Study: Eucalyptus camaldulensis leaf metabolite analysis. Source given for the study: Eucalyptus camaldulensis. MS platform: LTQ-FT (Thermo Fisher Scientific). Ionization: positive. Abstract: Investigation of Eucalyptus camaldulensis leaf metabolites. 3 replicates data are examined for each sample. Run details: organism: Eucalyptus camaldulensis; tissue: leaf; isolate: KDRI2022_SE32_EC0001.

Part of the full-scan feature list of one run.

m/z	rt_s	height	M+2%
937.479	2631	1.5e4	-
387.217	2633	1.9e4	-
653.406	2633	1.6e4	-
236.184	2637	1.7e4	-
599.410	2640	6.7e4	-
761.410	2640	1.3e4	-
311.995	2642	1.6e4	-
890.550	2642	1.3e4	-
251.092	2642	1.1e4	-
925.480	2650	1.1e4	-
377.042	2652	1.9e4	12
920.524	2654	1.3e4	-
308.002	2658	4.3e4	-
473.290	2660	1.9e4	-
311.995	2660	1.6e4	-
540.613	2662	1.9e4	-
647.235	2664	1.7e4	-
308.002	2666	5.0e4	-
235.183	2666	1.3e4	-
733.308	2671	2.1e4	-
469.259	2677	1.8e4	-
337.235	2679	1.8e4	-
377.042	2679	1.4e4	-
1023.552	2679	1.1e4	-
677.373	2681	1.5e4	-
1034.592	2681	1.5e4	-
672.418	2681	1.4e4	-
311.995	2681	1.4e4	-
487.270	2683	1.8e4	-
1018.597	2683	1.4e4	-
1039.548	2683	1.4e4	-
308.002	2690	4.2e4	-
337.235	2690	3.1e4	-
332.280	2690	2.2e4	-
904.510	2694	1.4e4	-
909.485	2696	7.5e4	16
532.349	2696	6.7e4	-
537.304	2696	5.7e4	-
904.473	2696	1.8e4	-
545.385	2696	1.7e4	-
497.312	2696	1.7e4	-
869.492	2696	1.5e4	-
909.427	2696	1.3e4	16
647.235	2696	1.3e4	-
353.269	2696	1.2e4	-
515.322	2696	1.1e4	-
503.265	2699	1.2e4	-
583.415	2701	1.9e4	-
810.401	2701	1.3e4	-
379.039	2706	1.3e4	-
925.480	2709	7.6e4	-
505.280	2709	1.7e4	-
920.466	2709	1.7e4	-
925.420	2709	1.5e4	-
469.259	2711	3.0e4	-
487.270	2711	1.6e4	-
909.484	2713	6.2e4	15
545.384	2713	1.9e4	-
904.473	2713	1.8e4	20
904.510	2713	1.6e4	-
909.428	2713	1.5e4	-
237.181	2716	1.1e4	-
237.185	2718	3.7e4	-
259.167	2718	2.9e4	-
532.349	2720	3.4e4	-
537.304	2720	3.1e4	-
925.480	2725	7.0e4	13
920.466	2725	2.1e4	12
925.421	2725	1.6e4	-
920.503	2725	1.5e4	-
937.559	2725	1.1e4	-
941.511	2727	1.8e4	-
397.238	2727	1.6e4	-
771.288	2730	1.1e4	-
1124.599	2735	1.8e4	-
376.028	2735	1.7e4	-
378.035	2739	7.4e4	-
487.270	2739	1.4e4	-
1009.574	2741	1.4e4	-
451.246	2741	1.2e4	-
1004.618	2741	1.2e4	-
936.556	2746	2.1e4	20
941.511	2746	2.0e4	-
663.391	2752	2.0e4	-
235.181	2755	7.5e4	-
1020.613	2755	2.4e4	18
1123.648	2755	1.4e4	-
1025.568	2755	1.2e4	27
667.422	2755	1.1e4	-
378.036	2757	7.1e4	-
615.220	2757	2.9e4	-
309.999	2757	2.7e4	-
377.042	2757	1.5e4	-
469.259	2760	1.8e4	-
236.184	2760	1.2e4	-
1123.724	2762	1.4e4	-
810.402	2762	1.3e4	-
1018.598	2764	6.3e4	-
1023.554	2764	3.7e4	-
1123.595	2764	2.8e4	-
